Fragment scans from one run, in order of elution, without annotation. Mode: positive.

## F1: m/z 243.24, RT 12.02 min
m_z <- c(127.123, 151.173, 182.979, 187.032, 197.205, 198.151, 200.226, 201.947, 207.001, 215.275, 225.083, 226.818, 230.997, 234.247)
RelativeIntensity <- c(5, 6, 3, 5, 11, 100, 15, 28, 3, 9, 41, 6, 6, 3)

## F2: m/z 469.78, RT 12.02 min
m_z <- c(177.101, 254.108, 275.991, 313.095, 362.960, 390.305, 405.087, 417.064, 423.037, 430.969, 433.206, 435.339, 450.667, 451.234, 452.193, 460.056, 461.140, 461.846)
RelativeIntensity <- c(3, 5, 7, 3, 5, 3, 4, 4, 5, 4, 5, 10, 4, 16, 5, 30, 100, 17)

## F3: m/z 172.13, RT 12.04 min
m_z <- c(88.952, 89.916, 125.854, 144.027, 154.015, 154.979)
RelativeIntensity <- c(11, 7, 19, 6, 14, 100)

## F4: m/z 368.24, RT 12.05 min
m_z <- c(255.177, 273.265, 290.102, 308.369, 315.153, 323.273, 327.089, 332.265, 333.021, 350.154, 351.101)
RelativeIntensity <- c(4, 9, 74, 3, 3, 4, 5, 4, 4, 100, 10)

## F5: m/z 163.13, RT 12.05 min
m_z <- c(88.923, 90.976, 101.010, 106.991, 116.871, 120.932, 135.105, 139.883, 143.163, 144.963)
RelativeIntensity <- c(26, 10, 7, 100, 14, 16, 7, 6, 6, 13)

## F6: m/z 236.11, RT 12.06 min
m_z <- c(157.006, 158.957, 179.116, 179.970, 192.014, 204.069, 218.173, 218.915)
RelativeIntensity <- c(3, 100, 5, 7, 4, 3, 12, 13)

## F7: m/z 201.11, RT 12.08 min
m_z <- c(67.069, 83.068, 95.095, 113.960, 119.084, 125.168, 129.088, 135.156, 141.132, 151.159, 155.110, 156.987, 159.030, 159.881, 171.010, 172.939, 179.781, 183.017)
RelativeIntensity <- c(5, 8, 6, 37, 5, 8, 15, 8, 7, 4, 14, 5, 34, 42, 13, 22, 28, 100)

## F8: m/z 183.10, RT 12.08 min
m_z <- c(95.091, 122.954, 127.000, 136.993, 140.965, 141.845, 150.955, 154.947, 165.015)
RelativeIntensity <- c(3, 10, 6, 16, 42, 41, 23, 100, 33)

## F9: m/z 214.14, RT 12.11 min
m_z <- c(88.071, 123.850, 149.112, 158.044, 166.954, 169.008, 171.042, 172.805, 175.864, 179.175, 182.061, 183.121, 183.869, 186.156, 187.205, 192.967, 195.957, 197.066)
RelativeIntensity <- c(8, 10, 5, 35, 8, 13, 14, 98, 8, 16, 8, 8, 14, 6, 4, 47, 71, 100)

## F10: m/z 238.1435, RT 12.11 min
m_z <- c(110.933, 119.072, 121.126, 123.131, 133.020, 147.144, 162.832, 166.051, 193.226, 195.135, 197.037, 198.002, 203.019, 207.157, 210.986, 218.150, 221.019, 222.006)
RelativeIntensity <- c(8, 11, 9, 7, 15, 15, 19, 8, 10, 8, 12, 27, 16, 10, 8, 41, 100, 15)

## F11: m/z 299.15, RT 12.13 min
m_z <- c(107.053, 128.924, 131.055, 134.981, 164.918, 184.987, 214.996, 227.028, 239.211, 244.973, 253.010, 254.095, 255.009, 257.907, 262.160, 263.059, 281.036, 289.911)
RelativeIntensity <- c(5, 6, 7, 25, 100, 4, 4, 4, 3, 7, 6, 4, 4, 7, 6, 13, 82, 5)

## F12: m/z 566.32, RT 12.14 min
m_z <- c(190.234, 271.255, 323.392, 340.098, 381.243, 442.977, 474.852, 491.203, 501.699, 505.793, 509.366, 510.314, 521.202, 530.184, 531.313, 534.784, 548.314, 557.115)
RelativeIntensity <- c(12, 10, 10, 8, 11, 18, 13, 10, 12, 11, 10, 12, 8, 26, 16, 12, 100, 21)

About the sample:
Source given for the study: sea water
Instrument: TSQ Vantage (Thermo Scientific)
Sample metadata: material: surface seawater; setting: coastal bay, surface water; method: reverse phase LC, TSQ Vantage SRM, ESI
Dataset: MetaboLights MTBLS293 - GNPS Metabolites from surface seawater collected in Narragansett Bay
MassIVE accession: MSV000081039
